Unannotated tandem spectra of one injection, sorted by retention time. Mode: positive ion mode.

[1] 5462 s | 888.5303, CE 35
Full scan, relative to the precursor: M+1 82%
30-100%: 631.461 659.555. 5-30%: 455.488 469.280 529.491 620.657 624.359 632.474 660.699 725.302 827.543 858.149 869.867 870.666.

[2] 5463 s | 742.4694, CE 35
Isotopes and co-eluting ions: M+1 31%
30-100%: 516.520 528.568 685.646 707.088 724.618. 5-30%: 450.958 570.263 571.924 600.895 608.291 668.221 675.336 712.532 725.524.

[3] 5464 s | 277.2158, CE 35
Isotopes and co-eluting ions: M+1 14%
30-100%: 149.116 165.110 179.192 207.099 231.262 235.195 241.277 259.186. 5-30%: 135.104 147.015 161.111 163.102 217.149 221.149.

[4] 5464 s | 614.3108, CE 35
30-100%: 595.488 596.588. 5-30%: 277.031 282.173 429.253 465.079 494.538 521.668 553.464 565.077 568.325 572.700 578.537 597.531.

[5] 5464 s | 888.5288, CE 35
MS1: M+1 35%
30-100%: 631.316 632.418 659.530 870.498. 5-30%: 357.224 529.629 619.932 660.645 661.419 725.367 726.296 753.802 844.632 869.413.

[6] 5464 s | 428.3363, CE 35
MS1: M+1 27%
30-100%: 410.372. 5-30%: 138.013. 0-5%: 138.981 156.071 174.087 314.320 316.206 392.306 411.409.

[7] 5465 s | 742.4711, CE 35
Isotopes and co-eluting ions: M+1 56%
30-100%: 724.275 725.385. 5-30%: 226.182 411.324 430.391 446.944 527.435 545.520 558.604 562.527 569.326 600.885 638.842 682.729.

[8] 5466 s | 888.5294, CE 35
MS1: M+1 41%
30-100%: 631.318 632.601 659.493 869.575 870.398. 5-30%: 469.354 551.422 575.396 577.436 660.594 673.461 725.683 726.492 843.580.

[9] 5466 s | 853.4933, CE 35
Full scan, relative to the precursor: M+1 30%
30-100%: 779.767 834.577 835.319. 5-30%: 375.121 485.335 657.754 681.613 737.450 739.745 746.954 791.700 806.931 809.806 811.212.

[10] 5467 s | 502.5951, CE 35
30-100%: 319.347 389.328 455.905 459.177 484.475 485.360. 5-30%: 215.018 343.341 396.302 442.277 443.269 466.250 467.557 473.836.

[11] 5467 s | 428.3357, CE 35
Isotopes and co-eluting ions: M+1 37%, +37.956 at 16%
30-100%: 410.390. 5-30%: 138.106. 0-5%: 139.149 155.988 174.151 272.321 314.270 315.339 380.324 382.435 386.903 392.400.

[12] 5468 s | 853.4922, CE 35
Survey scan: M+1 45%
30-100%: 531.354 545.046 627.574 653.604 681.613 695.666 783.537 807.398 808.589 809.879 834.208 835.529 837.420. 5-30%: 552.461.

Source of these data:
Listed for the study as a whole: Petroselinum crispum, blank sample
Acquired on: LTQ-FT (Thermo Fisher Scientific)
This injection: organism: Petroselinum crispum; treatment: cultivation shelf grown; tissue: shoot; cultivar: Paramount
Data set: LC-MS analysis of parsley
